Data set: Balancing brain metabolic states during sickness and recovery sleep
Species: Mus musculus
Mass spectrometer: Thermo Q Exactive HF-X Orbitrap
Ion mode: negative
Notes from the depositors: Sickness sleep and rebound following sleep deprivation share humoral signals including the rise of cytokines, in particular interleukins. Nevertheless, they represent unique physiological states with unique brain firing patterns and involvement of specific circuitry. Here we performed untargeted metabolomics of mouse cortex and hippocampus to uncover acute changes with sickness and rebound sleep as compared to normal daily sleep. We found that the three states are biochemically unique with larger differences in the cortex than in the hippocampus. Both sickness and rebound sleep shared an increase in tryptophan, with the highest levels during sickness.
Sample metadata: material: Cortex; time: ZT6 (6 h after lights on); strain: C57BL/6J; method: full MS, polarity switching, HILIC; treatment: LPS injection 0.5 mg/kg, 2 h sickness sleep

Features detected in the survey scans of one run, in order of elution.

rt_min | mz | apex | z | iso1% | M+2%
16.35 | 116.969 | 4.1e5 | - | - | -
16.35 | 390.779 | 3.6e5 | - | - | -
16.35 | 160.965 | 3.2e5 | - | - | -
16.36 | 488.737 | 4.2e5 | - | - | -
16.36 | 664.605 | 3.2e5 | - | - | -
16.38 | 115.076 | 4.1e6 | - | - | -
16.38 | 526.693 | 5.9e5 | - | - | -
16.40 | 94.990 | 2.3e6 | - | - | -
16.40 | 388.780 | 1.1e6 | - | - | -
16.40 | 564.649 | 4.7e5 | - | - | -
16.42 | 444.747 | 6.5e5 | - | - | -
16.42 | 174.952 | 4.8e5 | - | - | -
16.44 | 157.123 | 3.6e6 | - | - | -
16.44 | 540.700 | 3.8e5 | 1 | 23 | -
16.50 | 91.022 | 4.5e6 | - | - | -
16.50 | 87.045 | 2.8e6 | - | - | -
16.50 | 464.788 | 1.5e6 | - | - | -
16.50 | 89.024 | 9.7e5 | - | - | -
16.50 | 502.744 | 8.0e5 | 1 | 15 | 26
16.50 | 678.709 | 4.1e5 | - | - | -
16.50 | 524.726 | 3.3e5 | - | - | -
16.50 | 466.786 | 2.7e5 | 1 | 46 | -
16.50 | 475.779 | 2.7e5 | - | - | -
16.52 | 94.990 | 2.4e6 | - | - | -
16.52 | 290.861 | 9.1e5 | - | - | -
16.52 | 486.770 | 6.3e5 | - | - | -
16.52 | 174.975 | 6.0e5 | - | - | -
16.52 | 640.752 | 5.1e5 | - | - | -
16.52 | 700.690 | 3.1e5 | - | - | -
16.53 | 196.938 | 2.9e6 | - | - | -
16.53 | 96.969 | 1.9e6 | - | - | -
16.53 | 426.832 | 1.7e6 | - | - | -
16.53 | 174.959 | 1.5e6 | - | - | -
16.53 | 234.894 | 9.2e5 | - | - | -
16.53 | 174.952 | 6.3e5 | - | - | -
16.53 | 174.962 | 6.1e5 | - | - | -
16.53 | 174.963 | 3.7e5 | - | - | -
16.53 | 662.735 | 3.3e5 | - | - | -
16.53 | 296.895 | 2.7e5 | - | - | -
16.55 | 73.029 | 1.7e6 | - | - | -
16.55 | 448.814 | 1.1e6 | - | - | -
16.55 | 602.796 | 8.2e5 | - | - | -
16.55 | 624.779 | 4.7e5 | - | - | -
16.57 | 128.035 | 4.2e6 | - | - | -
16.57 | 138.019 | 3.5e6 | - | - | -
16.57 | 112.051 | 2.0e6 | - | - | -
16.57 | 388.876 | 1.8e6 | - | - | -
16.57 | 432.840 | 3.9e5 | - | - | -
16.59 | 166.994 | 1.4e6 | - | - | -
16.59 | 410.858 | 1.2e6 | - | - | -
16.61 | 196.938 | 4.0e6 | - | - | -
16.61 | 586.822 | 9.1e5 | 1 | 5 | -
16.65 | 78.959 | 3.0e6 | - | - | -
16.65 | 94.990 | 2.4e6 | - | - | -
16.65 | 112.051 | 1.7e6 | - | - | -
16.65 | 171.139 | 1.4e6 | - | - | -
16.65 | 608.805 | 2.8e5 | - | - | -
16.67 | 101.061 | 4.0e6 | - | - | -
16.67 | 121.029 | 3.7e6 | - | - | -
16.67 | 143.108 | 3.1e6 | - | - | -
16.67 | 564.840 | 1.4e6 | - | - | -
16.68 | 157.123 | 3.9e6 | - | - | -
16.70 | 115.076 | 4.6e6 | - | - | -
16.70 | 174.952 | 8.7e5 | - | - | -
16.70 | 102.056 | 6.6e5 | - | - | -
16.72 | 128.035 | 4.1e6 | - | - | -
16.72 | 129.092 | 2.3e6 | - | - | -
16.72 | 73.029 | 1.8e6 | - | - | -
16.72 | 84.009 | 1.7e6 | - | - | -
16.72 | 394.884 | 6.1e5 | - | - | -
16.74 | 157.123 | 3.9e6 | - | - | -
16.74 | 174.975 | 8.5e5 | - | - | -
16.74 | 275.882 | 6.9e5 | - | - | -
16.74 | 191.020 | 4.9e5 | - | - | -
16.76 | 219.175 | 3.2e6 | - | - | -
16.76 | 78.959 | 3.2e6 | - | - | -
16.76 | 176.961 | 1.5e6 | - | - | -
16.78 | 196.938 | 4.1e6 | - | - | -
16.78 | 138.019 | 3.7e6 | - | - | -
16.82 | 570.848 | 4.6e5 | - | - | -
16.85 | 212.913 | 2.9e6 | - | - | -
16.85 | 96.970 | 2.0e6 | - | - | -
16.85 | 174.937 | 9.3e5 | - | - | -
16.89 | 84.009 | 1.4e6 | 1 | 5 | -
16.89 | 238.892 | 8.0e5 | - | - | -
16.91 | 196.938 | 3.7e6 | 1 | 1 | -
16.91 | 143.108 | 3.0e6 | - | - | -
16.91 | 171.139 | 1.4e6 | - | - | -
16.91 | 116.928 | 6.7e5 | - | - | -
16.93 | 78.959 | 3.2e6 | - | - | -
16.93 | 94.991 | 2.2e6 | - | - | -
16.95 | 219.175 | 3.4e6 | - | - | -
16.95 | 174.952 | 1.0e6 | - | - | -
16.95 | 174.976 | 8.6e5 | - | - | -
16.95 | 102.056 | 6.2e5 | - | - | -
16.97 | 372.902 | 2.6e6 | - | - | -
16.97 | 94.990 | 2.4e6 | - | - | -
16.97 | 548.866 | 2.0e6 | - | - | -
16.97 | 112.052 | 1.9e6 | - | - | -
16.97 | 73.029 | 1.9e6 | - | - | -
